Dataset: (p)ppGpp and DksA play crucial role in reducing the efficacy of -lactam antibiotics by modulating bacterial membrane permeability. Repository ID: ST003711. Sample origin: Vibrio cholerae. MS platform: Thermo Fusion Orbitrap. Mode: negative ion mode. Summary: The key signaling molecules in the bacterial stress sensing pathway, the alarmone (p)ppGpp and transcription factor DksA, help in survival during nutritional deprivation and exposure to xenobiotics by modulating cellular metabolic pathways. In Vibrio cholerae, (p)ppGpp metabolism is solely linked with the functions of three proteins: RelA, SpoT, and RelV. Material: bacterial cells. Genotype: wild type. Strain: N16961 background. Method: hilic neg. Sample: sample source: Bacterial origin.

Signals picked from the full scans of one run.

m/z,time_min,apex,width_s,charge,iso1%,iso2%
332.7731,22.23,5.1e3,51,-,-,-
760.3211,22.26,5.0e3,28,-,-,-
298.1566,22.26,5.0e3,39,-,-,-
330.8330,22.26,4.9e3,12,-,-,-
102.0640,22.29,5.5e3,71,-,-,-
258.8587,22.29,5.2e3,25,-,-,-
532.5627,22.29,4.9e3,11,-,-,-
134.9445,22.32,5.2e3,27,-,-,-
74.9617,22.32,5.0e3,18,-,-,-
358.8336,22.41,5.0e3,48,-,-,-
162.8390,22.44,4.9e4,48,-,-,-
200.1737,22.47,5.7e3,62,-,-,-
454.8130,22.50,5.7e3,11,-,-,-
473.2184,22.50,5.5e3,103,-,-,-
984.1153,22.53,5.2e3,34,-,-,-
746.3453,22.67,5.1e3,50,-,-,-
380.8802,22.70,5.1e3,12,-,-,-
828.2945,22.82,5.4e3,20,-,-,-
217.0031,22.85,3.8e4,74,-,-,-
